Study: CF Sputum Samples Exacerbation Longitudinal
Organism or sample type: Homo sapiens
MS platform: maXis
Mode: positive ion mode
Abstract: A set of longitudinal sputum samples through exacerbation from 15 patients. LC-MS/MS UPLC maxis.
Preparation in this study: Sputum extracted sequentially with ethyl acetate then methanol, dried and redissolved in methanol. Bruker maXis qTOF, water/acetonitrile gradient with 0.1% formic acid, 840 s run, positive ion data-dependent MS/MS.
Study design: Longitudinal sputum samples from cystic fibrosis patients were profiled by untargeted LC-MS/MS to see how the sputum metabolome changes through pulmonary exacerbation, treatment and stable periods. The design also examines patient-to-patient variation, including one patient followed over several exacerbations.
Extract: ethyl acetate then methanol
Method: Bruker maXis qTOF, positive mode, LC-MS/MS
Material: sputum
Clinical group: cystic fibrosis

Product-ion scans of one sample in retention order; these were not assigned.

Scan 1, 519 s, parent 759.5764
184.075(999) / 283.097(139) / 446.349(132) / 669.745(150) / 703.575(157) / 725.560(462) / 725.667(155) / 726.569(251) / 757.569(245) / 759.585(310)

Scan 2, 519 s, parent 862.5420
184.078(290) / 603.547(187) / 604.542(152) / 666.485(162) / 667.499(195) / 725.561(999) / 726.565(294) / 794.617(234) / 795.616(185) / 859.583(189)

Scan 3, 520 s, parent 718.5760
104.106(37) / 107.085(36) / 150.127(38) / 184.075(999) / 185.079(158) / 339.287(65) / 392.179(37) / 405.277(36) / 577.530(109) / 718.574(114)

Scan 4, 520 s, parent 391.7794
125.099(216) / 253.144(412) / 257.157(227) / 331.206(251) / 357.241(220) / 362.259(858) / 362.763(433) / 371.269(999) / 371.767(227) / 380.269(360)

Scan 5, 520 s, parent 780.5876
159.124(569) / 185.071(579) / 363.281(663) / 385.277(598) / 637.554(877) / 640.579(822) / 641.604(756) / 642.629(868) / 725.567(822) / 778.587(999)

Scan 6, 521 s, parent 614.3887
126.056(327) / 138.056(919) / 139.063(196) / 168.066(999) / 186.080(280) / 204.088(818) / 264.271(289) / 366.145(402) / 502.505(302) / 520.512(781)

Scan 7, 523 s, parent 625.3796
168.067(393) / 264.271(999) / 366.143(380) / 503.521(363) / 504.514(406) / 520.512(521) / 616.854(500) / 616.886(504) / 617.371(470) / 622.048(414)

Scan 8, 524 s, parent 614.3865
138.056(672) / 168.068(999) / 186.078(324) / 204.089(576) / 264.267(543) / 366.145(263) / 367.148(202) / 502.497(223) / 520.511(446) / 521.514(317)

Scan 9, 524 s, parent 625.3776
168.069(146) / 264.271(999) / 274.088(136) / 366.136(168) / 388.110(146) / 502.500(184) / 503.514(220) / 523.509(144) / 616.371(370) / 616.881(310)

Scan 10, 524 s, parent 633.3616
152.050(453) / 161.146(425) / 363.996(503) / 366.133(460) / 366.158(376) / 492.813(475) / 493.475(376) / 561.807(397) / 598.390(446) / 633.356(999)

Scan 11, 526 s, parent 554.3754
129.986(187) / 207.092(228) / 226.953(195) / 309.132(183) / 392.273(180) / 415.249(217) / 424.863(198) / 425.319(221) / 442.845(198) / 554.379(999)

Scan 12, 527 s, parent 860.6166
184.073(653) / 262.252(543) / 518.502(999) / 519.496(586) / 603.549(346) / 725.556(480) / 726.572(266) / 727.562(208) / 794.604(290) / 857.521(210)
